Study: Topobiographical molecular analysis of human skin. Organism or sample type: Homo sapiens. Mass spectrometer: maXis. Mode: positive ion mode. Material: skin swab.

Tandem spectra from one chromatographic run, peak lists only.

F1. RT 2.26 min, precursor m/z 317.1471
         m/z    intensity
    149.0593          100
    194.0564           71
    197.0816           59
    209.0787           56
    263.0899           55
    227.0887           29
    105.0334           29
    221.0791           27
    281.1042           25
    185.0812           25
    106.0350           23
    195.0623           20
    235.0949           20
    167.0715           19
    150.0636           19
    251.0876           19
    178.0599           16
    181.0472           14
    223.0957           14
    182.0572           13
    282.1017           13
    179.0341           13
    220.0712           13
    299.1143           13
    219.1444           11
    252.0958           11
    141.0723            9
    147.0727            9

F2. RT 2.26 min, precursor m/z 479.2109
         m/z    intensity
    209.0791          100
    185.0813           69
    227.0918           68
    281.1027           47
    194.0577           46
    197.0813           41
    299.1112           30
    311.1125           29
    179.0340           27
    317.1230           27
    182.0575           24
    251.0902           24
    184.0758           22
    282.0995           20
    293.0981           16
    153.0518           15
    133.0471           14
    139.0709           14
    169.0699           13
    228.0925           13
    263.0900           12
    163.0430           11
    178.0624           11
    221.0802           11
    300.1140           10
    134.0372            9
    253.1135            9
    193.0932            9

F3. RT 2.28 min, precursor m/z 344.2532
         m/z    intensity
    327.2005          100
    163.0757           75
    133.0866           42
    105.0332           41
    177.1114           40
    164.0759           12
    328.2051           11
    106.0387           11
    275.0979           10
    249.0932            9
    247.1335            9
    178.1168            8
    239.1546            7
    253.0904            7
    111.0482            7
    165.0794            7
    134.0805            6
    279.1028            6
    108.0576            6
    283.1788            6
    215.1026            6
    336.1949            6
    153.0552            5
    185.1138            5
    255.0818            5
    313.9994            5
    247.1670            5
    309.1698            5

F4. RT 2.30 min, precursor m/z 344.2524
         m/z    intensity
    163.0751          100
    105.0331           38
    327.2010           30
    164.0790           22
    106.0395           15
    328.2115           15
    185.0778           14
    177.1177           11
    168.0373           10
    201.0804           10
    303.0161           10
    301.7023            9
    131.0681            9
    303.1165            9
    162.0880            8
    165.0779            8
    134.0579            8
    135.0820            8
    282.1772            8
    144.9576            8
    175.0264            8
    111.0461            7
    129.1065            7
    150.0211            7
    211.1420            7
    226.0772            7
    283.1701            7
     92.0463            7

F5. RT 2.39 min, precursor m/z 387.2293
         m/z    intensity
    207.1376          100
    208.1418           42
    163.1111           20
    189.1252           17
    123.0796           16
    161.1351           15
    119.0864           13
    135.1151           13
    149.0952           12
    147.1193           12
    171.1107           11
    179.1441           11
    190.1342           10
    320.8363           10
    127.0790            8
    199.0667            8
    105.0704            8
    120.0826            7
    123.1161            7
    137.0977            7
    204.1267            7
     96.0920            7
    107.0452            7
    179.0849            7
    165.1276            6
    107.0863            6
    207.0307            6
    255.0564            6

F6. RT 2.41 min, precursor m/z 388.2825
         m/z    intensity
    371.2274          100
    133.0857           29
    177.1117           20
    221.1357           13
    372.2279           12
    207.1360            8
    283.1751            5
    189.1259            5
    265.1647            4
    327.1994            4
    149.0947            4
    178.1141            4
    195.1197            3
    239.1470            3
    209.0909            3
    373.2300            3
    132.8268            2
    320.0852            2
    263.0730            2
    232.0718            2
    279.0929            2
    208.0533            2
    289.2045            2
    308.1639            2
    331.1898            2
    123.0794            2
    149.0243            2
    293.0789            2

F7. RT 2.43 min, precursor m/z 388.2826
         m/z    intensity
    371.2281          100
    133.0854           31
    177.1142           30
    372.2289           28
    265.1696            9
    327.2020            9
    134.0866            7
    221.1376            6
    283.1751            6
    178.1114            5
    149.0958            5
    209.1573            5
    386.1699            4
    195.1197            4
    318.6781            4
    137.0566            4
    189.1255            4
    205.1297            4
    308.1046            4
    386.2285            4
    131.0636            4
    137.0326            4
    175.0982            4
    239.1496            4
    295.1283            4
    309.1875            4
    326.8259            4
    358.0790            4

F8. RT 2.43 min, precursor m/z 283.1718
         m/z    intensity
    265.1390          100
    281.1337           73
    105.0392           54
    135.0590           41
    150.1015           41
    149.0850           40
    191.1077           38
    243.0393           38
    268.1118           38
    271.2104           38
    165.0556           37
    195.1697           37
    272.0723           37
    123.1205           35
    149.0631           35
    159.0871           35
    163.1123           32
    166.0944           32
    181.1584           32
    281.0999           32
    114.0583           30
    137.0558           30
    151.0726           30
    169.1242           30
    189.0599           30
    195.0336           30
    209.1101           30
    267.0501           29

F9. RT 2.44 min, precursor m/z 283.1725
         m/z    intensity
    281.1335          100
    265.1438           71
    237.1029           34
    243.2400           29
    266.0691           24
    109.1038           23
    143.0726           22
    103.0552           21
    139.0698           21
    261.2477           21
     99.0467           20
    195.0698           20
    242.0145           20
    205.0102           19
    223.0501           19
    227.0680           19
    238.0591           19
    125.0608           19
    149.0972           19
    198.0134           19
    233.1489           19
    268.0793           19
    169.0829           18
    177.0870           18
    194.0879           18
    231.0493           18
    247.1671           18
    251.1215           18

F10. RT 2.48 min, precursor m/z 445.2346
         m/z    intensity
    265.1435          100
    266.1458           18
    247.1321           17
    217.1192            6
    229.1215            6
    235.1307            6
    418.6997            5
    193.0846            5
    119.0857            4
    248.1384            4
    155.0858            4
    159.0824            4
    158.0759            4
    147.0813            3
    202.1279            3
    199.1110            3
    372.0859            3
    413.2130            3
    427.2298            3
    123.0785            3
    105.0692            3
    199.0724            3
    117.0671            2
    121.1084            2
    133.0974            2
    220.0786            2
    263.0441            2
    317.0975            2

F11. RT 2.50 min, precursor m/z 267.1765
         m/z    intensity
    265.1418          100
    167.0748           39
    192.0187           39
    110.0114           37
    229.1130           37
    119.0858           36
    133.0997           36
    123.0776           34
    131.0955           34
    149.0996           34
    181.0911           34
    129.0727           33
    149.1239           33
    175.0739           33
    177.0870           33
    137.0569           31
    143.0916           31
    155.0379           31
    191.0335           31
    143.0441           30
    181.0059           30
    187.1157           30
    193.1362           30
    227.0860           30
    139.1495           29
    185.1111           29
    205.1269           29
    209.0641           29

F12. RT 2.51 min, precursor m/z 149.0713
         m/z    intensity
    105.0320          100
    121.0660           95
    130.0685           76
    121.0467           64
     92.0552           60
    131.0864           60
    107.0475           57
    124.0445           55
     91.0570           48
    106.0360           48
    129.0817           48
    147.0804           36

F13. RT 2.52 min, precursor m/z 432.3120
         m/z    intensity
    415.2535          100
    133.0860           41
    177.1120           27
    416.2557           20
    221.1373           15
    327.2007            9
    265.1640            6
    371.2273            6
    309.1914            5
    283.1748            4
    417.2593            4
    178.1156            3
    134.0905            2
    175.0961            2
    303.0873            2
    266.1653            2

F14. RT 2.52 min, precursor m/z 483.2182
         m/z    intensity
    137.0600          100
    107.0494           86
    244.1358           80
    315.1248           62
    481.3283           55
    281.1314           54
    271.0894           52
    336.1404           52
    480.1591           50
    407.1314           48
    214.1285           45
    239.1064           45
    298.1152           45
    333.0851           45
    387.1514           45
    149.0549           43
    188.0498           43
    316.1171           43
    338.1096           43
    181.0621           41
    195.0475           41
    250.0797           41
    255.0565           41
    200.0161           39
    213.1636           39
    233.0483           39
    337.1114           39
    349.0948           39

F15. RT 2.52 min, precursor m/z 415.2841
         m/z    intensity
    177.1138          100
    133.0852           96
    184.0732           23
    221.1372           22
    134.0894           17
    327.2012           17
    250.0744           16
    178.1184           15
    372.2317           14
    175.0968           13
    266.1685           12
    371.2258           12
    403.7134            9
    239.1525            9
    305.1279            9
    131.0728            8
    179.1196            8
    317.0334            8
    342.0977            8
    356.6771            8
    383.1011            8
    119.0468            7
    135.1168            7
    263.0538            7
    271.1908            7
    272.1019            7
    343.1135            7
    113.9756            7

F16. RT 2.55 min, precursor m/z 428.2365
         m/z    intensity
    184.0732          100
    277.0903           91
    265.1205           73
    125.0007           65
    400.1815           62
    192.1024           55
    422.9704           51
    119.0490           47
    134.0419           45
    196.0847           45
    261.1192           45
    285.2385           45
    413.1201           44
    144.0184           42
    166.0592           42
    215.1306           42
    219.1475           42
    157.0971           40
    177.1161           40
    208.9664           40
    221.1388           40
    277.1201           40
    324.0641           40
    124.0489           38
    185.0779           38
    213.1143           38
    227.0650           38
    271.0926           38

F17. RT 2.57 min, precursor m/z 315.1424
         m/z    intensity
    149.0598          100
    105.0330           37
    150.0622           16
    271.0966            9
    273.1200            9
    209.1178            9
    237.0937            7
    228.0548            7
    150.0943            6
    195.1031            6
    255.0756            6
    268.2031            6
    131.0500            6
    137.0605            6
    172.0875            6
    270.1048            6
    287.0936            6
    176.0276            6
    185.1279            6
    194.0641            6
    203.1100            6
    215.0635            6
    225.0859            6
    229.1160            6
    259.1373            6
    121.0467            6
    175.0801            6
    269.0750            6

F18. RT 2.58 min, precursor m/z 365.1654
         m/z    intensity
    234.1235          100
     98.9786           13
    273.0834           13
    342.1565           13
    171.1003           13
    159.0846           12
    167.0773           12
    272.1084           12
    280.1103           12
    363.1083           12
    149.0562           11
    325.3144           11
    121.0773           11
    172.1344           11
    123.0411           10
    123.0808           10
    150.0653           10
    164.0762           10
    235.2511           10
    243.1019           10
    244.1024           10
    249.0650           10
    282.1907           10
    363.1689           10
    105.0325           10
    105.0713           10
    196.0624           10
    209.1101           10

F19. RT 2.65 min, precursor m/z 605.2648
         m/z    intensity
    249.1103          100
    365.1360           66
    602.7138           62
    250.1152           55
    602.2145           53
    603.2086           46
    267.1249           41
    366.1381           29
    265.1361           23
    269.1289           22
    337.1056           20
    458.5110           18
    351.0535           18
    381.0564           18
    175.0711           17
    517.1840           17
    567.2910           17
    217.0184           17
    251.1230           17
    268.1277           17
    171.0248           16
    192.0791           16
    127.0386           15
    252.1293           15
    279.1027           15
    521.6894           15
    233.1027           15
    253.0249           15

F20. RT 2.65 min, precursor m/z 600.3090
         m/z    intensity
    249.1123          100
    267.1219           64
    250.1161           15
    251.1265           10
    187.0770           10
    159.0786            7
    204.0780            7
    268.1261            6
    189.0892            5
    365.1367            5
    219.1000            4
    221.1156            4
    231.1052            4
    495.1694            4
    129.0704            3
    157.0659            3
    161.0981            3
    145.0614            3
    233.1178            3
    160.0833            3
    190.0974            3
    283.1516            3
    529.1951            3
    206.0896            3
    171.0789            3
    188.0752            3
    179.0545            2
    169.0724            2

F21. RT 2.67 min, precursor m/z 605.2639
         m/z    intensity
    365.1339          100
    167.0701           73
    405.1956           57
    406.1925           53
    602.7212           53
    189.0552           49
    337.1045           45
    187.0814           43
    265.1369           41
    249.1113           37
    445.1815           37
    252.1306           35
    215.0924           34
    361.2273           34
    261.1382           33
    297.0269           31
    602.0132           31
    602.6902           31
    414.0780           30
    519.6694           30
    602.5647           30
    423.2089           29
    602.2243           29
    602.7599           29
    267.1357           28
     98.9745           27
    154.0564           27
    250.1125           27

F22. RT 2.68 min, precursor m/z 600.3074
         m/z    intensity
    249.1122          100
    267.1225           37
    250.1134           21
    204.0779           17
    231.1006           15
    167.0700           15
    187.0744           14
    216.0792           14
    189.0894           13
    219.1049           13
    251.1243           12
    405.1926           12
    193.0890           10
    199.0791           10
    268.1309           10
    133.1019            9
    365.1304            9
    172.0821            8
    535.7883            8
    337.1048            8
    363.9609            8
    341.2263            7
    411.1565            7
    427.2047            7
    480.1223            7
    595.8043            7
    117.0656            6
    161.0942            6

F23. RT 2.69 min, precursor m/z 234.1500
         m/z    intensity
    217.1070          100
    173.0806           49
    155.0720           40
    218.1088           21
    174.0780           16
    219.1071           16
    111.0442           14
    175.0921           12
    199.0978            8
    144.0564            8
    209.1313            8
    214.0817            8
    184.0574            8
    195.1029            8
    217.0419            8
     94.0640            7
     95.0869            7
    135.0427            7
    188.0659            7
    189.0967            7
    192.0130            7
    117.0699            7
    151.0407            7
    113.0581            6
    129.0504            6
    145.1036            6
    179.1061            6
    216.0997            6

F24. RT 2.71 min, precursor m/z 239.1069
         m/z    intensity
    163.0752          100
    189.0925           67
    105.0369           60
    135.0196           41
    151.0760           41
    153.1299           41
    165.0928           41
    144.0561           40
    167.0515           40
    219.0997           40
    221.9880           40
    224.0874           38
    149.1358           36
    182.1310           36
    215.0603           36
    221.0735           36
    109.0644           35
    127.0744           35
    160.0892           35
    203.1494           35
    205.1202           35
    213.0124           35
    237.0536           35
    141.0911           33
    165.0555           33
    176.0590           33
    180.0706           33
    199.0918           33

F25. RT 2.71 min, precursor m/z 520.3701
         m/z    intensity
    503.3066          100
    504.3088           20
    133.0863           15
    177.1113           11
    221.1380            7
    459.2788            5
    265.1657            4
    309.1905            4
    353.2149            3
    415.2563            3
    505.3135            3
    327.2035            3
    460.2866            3
    175.0969            2
    397.2434            2
    178.1119            2

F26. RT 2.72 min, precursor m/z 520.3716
         m/z    intensity
    503.3055          100
    504.3094           22
    133.0858           20
    177.1115           16
    221.1384            8
    265.1644            6
    309.1918            5
    459.2788            4
    505.3099            4
    353.2176            4
    485.2921            2
    327.2013            2
    415.2531            2

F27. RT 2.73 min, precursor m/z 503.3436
         m/z    intensity
    133.0851          100
    177.1112           71
    221.1384           23
    309.1901           14
    265.1636           12
    134.0877           12
    459.2796           11
    131.0731            9
    283.1746            9
    178.1159            8
    353.2189            8
    327.1965            8
    371.2313            8
    175.0941            7
    219.1204            7
    415.2552            6
    266.1695            5
    239.1539            5
    310.1949            4
    118.0940            4
    276.0482            4
    226.1248            3
    293.1161            3
    372.2298            3
    417.2502            3
    157.0836            3
    189.0214            3
    343.1424            3

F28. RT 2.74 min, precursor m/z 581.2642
         m/z    intensity
    403.1745          100
    401.1602           89
    233.1180           63
    337.1040           38
    267.1597           31
    419.1688           26
    404.1779           26
    402.1630           24
    371.1481           16
    265.1042           13
    268.1630           12
    205.0854           11
    201.0937           10
    234.1193           10
    365.1328           10
    183.0666            9
    219.0985            8
    338.1049            7
    231.0998            7
    417.1608            6
    218.0925            6
    185.0612            6
    369.1321            6
    400.1412            6
    579.2071            6
    187.0733            6
    341.0976            6
    159.0758            5

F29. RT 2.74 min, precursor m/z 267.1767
         m/z    intensity
    265.1415          100
    265.1032           52
    249.1132           43
    189.0871           26
    176.1091           20
    189.1281           20
    191.1016           20
    167.0823           19
    209.0638           19
    123.0763           19
    180.1400           19
    247.0854           19
    139.1141           18
    177.0867           18
    153.0240           17
    159.0769           17
    175.1078           17
    203.1040           17
    227.0677           17
    253.1133           16
    120.0783           16
    129.0635           16
    153.0437           16
    174.0622           16
    197.0238           16
    197.0490           16
    209.1118           16
    242.0451           16

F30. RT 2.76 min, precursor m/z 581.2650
         m/z    intensity
    401.1579          100
    233.1161           88
    403.1727           74
    337.0994           46
    267.1540           34
    417.1551           30
    402.1599           25
    419.1669           22
    265.1390           19
    365.1458           19
    338.1040           18
    173.0976           16
    323.1403           15
    265.0966           14
    283.1521           14
    371.1465           14
    130.0775           14
    167.0696           14
    405.1824           13
    234.1194           13
    281.0993           13
    366.1411           12
    418.1587           11
    105.0712           10
    140.0421           10
    103.0551           10
    205.0897           10
    107.0451            9

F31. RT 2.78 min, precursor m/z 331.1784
         m/z    intensity
    149.0598          100
    287.1265           26
    151.0748           22
    255.0987           15
    189.0913           14
    137.0620           11
    313.1434           10
    285.1107           10
    105.0323           10
    150.0631           10
    288.1285            9
    253.1258            8
    167.0695            8
    314.1453            8
    237.0932            7
    181.0658            6
    311.1229            6
    181.0478            6
    163.0755            6
    299.1369            5
    190.0951            5
    221.0561            5
    165.0670            5
    207.1001            5
    157.0656            5
    211.0714            5
    223.0707            5
    238.0589            5

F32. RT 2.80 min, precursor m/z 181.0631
         m/z    intensity
    153.0552          100
    108.0185           43
    125.0573           43
    171.0652           37
    123.0071           30
    133.0583           27
    172.0675           25
     97.0650           24
    137.0941           24
    161.0930           24
    138.0299           23
    147.0477           23
    159.0694           23
    129.8508           22
    137.0244           22
    160.0817           22
    160.9987           22
    179.1141           22
     95.0155           21
     97.9702           20
    105.0345           20
    121.1034           20
    123.0852           20
    107.0883           19
    109.0603           19
    123.0416           16

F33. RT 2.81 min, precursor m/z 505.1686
         m/z    intensity
    502.1292          100
    181.0465           90
    151.0359           63
    191.1476           42
    347.0320           42
    353.0585           40
    360.0644           40
    420.2020           40
    192.9785           39
    333.0195           39
    160.9886           37
    209.1515           37
    260.1527           37
    401.0726           37
    427.2623           37
    180.1748           35
    193.0835           35
    261.1179           35
    273.0222           35
    439.0977           35
    233.1092           34
    241.9555           34
    279.0894           34
    343.1905           34
    471.1644           34
    502.6505           34
    137.0208           32
    221.1357           32

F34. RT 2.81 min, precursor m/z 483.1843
         m/z    intensity
    181.0488          100
    343.1037           16
    231.0623           16
    207.0681           11
    241.0705           10
    325.0875           10
    182.0535            9
    313.0907            9
    189.0499            9
    151.0397            8
    154.0614            7
    199.0576            7
    183.0485            7
    153.0527            7
    337.1028            5
    113.0687            5
    120.0837            5
    150.9235            4
    283.0808            4
    141.0486            4
    178.9944            4
    145.0472            4
    177.0524            4
    109.0291            4
    268.1623            4
    301.1119            4
    327.0810            4
    391.0614            4

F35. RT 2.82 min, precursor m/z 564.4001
         m/z    intensity
    547.3301          100
    133.0868           37
    548.3353           32
    177.1118           29
    265.1653           12
    309.1905           12
    221.1378           11
    549.3381           10
    353.2153            8
    337.1020            8
    397.2451            6
    503.3049            6
    178.1157            4
    327.1998            4
    459.2803            4
    175.0972            4
    323.1431            3
    284.1781            3
    529.3187            3
    354.2184            3
    398.2481            3
    134.0903            3
    222.1410            3
    283.1798            3
    371.2245            2
    415.2458            2
    504.3056            2
    441.2708            2

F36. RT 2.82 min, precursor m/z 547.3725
         m/z    intensity
    177.1118          100
    133.0856           75
    364.1581           38
    221.1392           34
    337.1030           31
    178.1165           25
    134.0879           24
    309.1903           24
    353.2144           23
    397.2473           23
    149.0621           22
    222.1386           22
    354.2201           19
    459.2797           19
    415.2564           17
    175.0947           17
    441.2617           16
    265.1641           14
    503.3113           13
    307.1451           13
    365.1659           13
    118.0163           11
    545.2465           11
    181.0566           10
    365.1291           10
    213.0793           10
    449.5210           10
    284.1601            9

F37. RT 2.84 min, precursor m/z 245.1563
         m/z    intensity
    125.0965          100
    171.1021           96
    227.1279           51
    189.1123           45
    135.0788           31
    207.1443           21
     97.1015           19
    150.1040           18
    153.0932           18
    172.1078           16
    212.1343           15
    164.0609           14
    183.1002           13
     98.1002           13
    130.0164           12
    191.1078           12
    169.9190           11
    193.1236           11
    132.0694           11
    183.1335           11
    211.1297           11
    229.1310           11
    139.1120           10
    148.9806           10
    190.1168           10
    207.0679           10
    213.0939           10
    215.0168           10

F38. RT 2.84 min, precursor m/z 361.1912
         m/z    intensity
    163.0751          100
    105.0340           23
    181.0873           17
    225.0898           11
    285.1124           11
    164.0787           11
    331.1542           10
    197.0604           10
    167.0676            9
    175.0738            8
    137.0630            8
    207.1034            8
    317.1350            8
    189.0930            7
    279.0930            7
    221.1181            6
    208.1101            6
    329.1414            6
    359.1686            5
    122.0362            5
    227.0757            5
    286.1223            5
    311.1226            5
    341.1017            5
    211.0799            5
    290.1454            5
    129.0683            5
    162.0642            5

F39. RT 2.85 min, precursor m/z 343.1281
         m/z    intensity
    163.0764          100
    181.0491           82
    325.0914           57
    105.0338           41
    164.0766           20
    199.0580           12
    182.0562           11
    341.1926           10
    155.0683            9
    311.1254            9
    137.1001            8
    138.0329            7
    207.1480            6
    225.1061            6
    325.1378            6
    326.0883            6
     95.0462            6
     97.0294            6
    283.1554            6
    341.1537            6
    108.0232            6
    243.1540            6
    332.1023            6
     82.9507            5
    184.9326            5
    127.0498            5
    200.0618            5
    242.1165            5

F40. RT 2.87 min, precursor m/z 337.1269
         m/z    intensity
    267.1608          100
    321.2103          100
    222.0622           83
    317.1076           83
    207.0851           80
    135.0382           77
    301.2053           77
    110.1011           73
    124.9963           73
    150.0650           73
    185.1138           73
    303.6777           73
    109.0624           70
    182.9935           70
    193.1168           70
    252.1402           70
    256.0927           70
    111.0754           67
    175.1080           67
    181.0567           67
    222.9728           67
    261.0356           67
    269.0339           67
    129.0726           63
    264.1480           63
    328.1104           63
    335.1458           63

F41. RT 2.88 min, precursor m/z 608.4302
         m/z    intensity
    591.3585          100
    592.3613           38
    593.3619           18
    177.1112           17
    133.0871           15
    221.1369            9
    265.1644            8
    309.1949            6
    131.0699            6
    397.2422            5
    441.2670            5
    547.3319            5
    327.1998            5
    267.1576            4
    223.1508            4
    222.1417            4
    353.2190            3
    573.3470            3
    219.1219            3
    415.2508            3
    503.2999            3
    178.1178            3
    310.1880            3
    268.1586            2
    315.1549            2
    594.3622            2
    283.1732            2
    398.2473            2

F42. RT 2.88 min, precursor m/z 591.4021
         m/z    intensity
    133.0853          100
    177.1124           82
    221.1376           39
    265.1636           35
    309.1901           31
    175.0946           14
    547.3252           14
    353.2195           12
    397.2448           11
    131.0691           10
    179.1281            9
    503.3044            9
    283.1778            9
    327.2051            8
    371.2227            8
    548.3285            8
    415.2535            8
    134.0903            8
    441.2715            8
    178.1149            7
    355.2251            7
    222.1361            7
    459.2770            7
    504.3100            7
    203.1261            7
    223.1547            6
    328.1930            6
    427.1174            6

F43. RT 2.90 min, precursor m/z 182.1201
         m/z    intensity
    163.1332          100
    107.0705           12
    164.1362            9
    154.0745            8
    113.0267            4
    131.0382            3
    145.0168            3
    129.0220            3
    111.0129            2
    175.0628            2
    147.0336            2

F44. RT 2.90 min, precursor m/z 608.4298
         m/z    intensity
    591.3561          100
    592.3577           82
    267.1543           54
    221.1364           36
    177.1105           20
    133.0843           16
    503.3105           16
    265.1646           12
    593.3649           12
    530.4951           11
    171.0768           10
    353.2180           10
    366.0390           10
    268.1623           10
    397.2397           10
    355.1913           10
    445.2019           10
    530.3256           10
    134.0889            9
    157.9130            9
    175.0659            9
    182.1311            9
    439.6604            9
    443.3069            9
    448.1604            9
    158.9917            9
    161.0618            9
    163.1351            9

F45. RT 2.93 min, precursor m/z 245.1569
         m/z    intensity
    171.1017          100
    189.1126           88
    125.0960           87
    227.1284           74
     97.1007           29
    172.1048           20
    228.1323           19
     98.1042           17
    219.0912           14
    107.0849           11
    126.0989           10
    135.0821           10
    153.0919           10
    109.1006            8
    141.0916            8
    243.0704            8
    111.0461            7
    201.0788            7
    145.1133            6
    225.1157            6
    140.1646            6
    119.0880            6
    129.0546            6
    186.9852            6
    203.0873            6
    149.0996            5
    154.1005            5
    169.2122            5

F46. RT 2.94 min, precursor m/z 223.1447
         m/z    intensity
    214.1216          100
    163.1340           51
    205.1201           43
    207.1404           39
    151.0629           37
     97.9703           34
    209.0670           33
    112.1089           30
    146.0705           30
    195.0975           30
    207.1080           30
    211.0872           30
    128.0424           29
    149.0462           29
    163.0692           29
    200.0611           29
    215.1276           29
    216.1205           28
    189.1258           27
    189.9770           27
    105.0713           25
    124.9719           25
    100.0775           24
    181.1451           24
    218.0333           24
    123.0742           23
    133.0997           23
    221.1154           17

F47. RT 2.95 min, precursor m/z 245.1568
         m/z    intensity
    227.1283          100
    171.1020           95
    189.1122           62
    219.0873           38
    125.0978           38
    228.1308           30
    172.1013           28
     97.0984           27
    190.1104           27
    237.0999           25
    135.0798           24
    132.0260           22
    153.0890           22
    220.0844           20
    182.1070           18
    183.0958           18
    133.0928           17
    191.0417           17
    126.0991           17
    198.1834           17
    205.0756           17
    109.1060           16
    141.0875           16
    185.1192           16
    145.0175           15
    152.9849           15
    170.0875           15
    243.1478           15

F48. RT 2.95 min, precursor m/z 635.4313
         m/z    intensity
    133.0859          100
    177.1125           64
    221.1362           57
    353.2138           37
    309.1889           32
    265.1635           26
    397.2450           22
    591.3598           20
    175.0943           18
    485.2935           17
    415.2519           17
    441.2711           17
    371.2268           12
    219.1239           12
    131.0713           11
    267.1631           10
    134.0906            9
    547.3236            9
    161.1168            8
    223.1542            8
    222.1455            8
    529.3129            8
    395.2288            8
    472.1536            8
    503.3027            7
    178.1170            7
    313.1227            7
    311.2002            7

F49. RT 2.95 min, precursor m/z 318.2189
         m/z    intensity
    133.0859          100
    177.1115           92
    221.1368           70
    155.0988           49
    199.1242           47
    124.0815           26
    102.0660           18
    146.0952           16
    243.1540           16
    167.0331           15
    168.1035           12
    149.0584           12
    296.1817           11
    274.1678           11
    195.1213           10
    265.1644           10
    150.0635            9
    139.0377            8
    105.0346            7
    178.1149            7
    299.0668            7
    266.1652            7
    165.0208            7
    111.0720            7
    186.1052            6
    147.0473            6
    208.1250            6
    224.2037            6

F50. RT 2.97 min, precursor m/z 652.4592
         m/z    intensity
    635.3857          100
    337.1041           35
    636.3885           31
    133.0865           29
    177.1121           23
    338.1083           12
    221.1374           11
    265.1626            9
    637.3878            7
    441.2671            6
    309.1910            6
    415.2567            5
    591.3575            5
    397.2451            4
    175.0956            4
    327.1993            4
    354.2148            4
    547.3436            4
    131.0685            4
    398.2484            4
    161.1149            4
    371.2279            4
    339.1177            3
    372.2277            3
    529.3206            3
    369.1754            3
    588.0020            3
    618.3711            3

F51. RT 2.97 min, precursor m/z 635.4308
         m/z    intensity
    133.0852          100
    177.1114           84
    221.1383           57
    293.1369           39
    591.3590           32
    547.3353           31
    175.0914           30
    131.0659           28
    397.2463           26
    353.2207           24
    309.1912           23
    245.1393           21
    470.6870           21
    510.6035           21
    233.1272           20
    350.1676           20
    371.1505           20
    563.8867           20
    169.0802           19
    329.0331           19
    518.9810           19
    149.0558           19
    265.1664           19
    283.1719           19
    327.1987           19
    475.7129           19
    584.9780           19
    148.0840           18
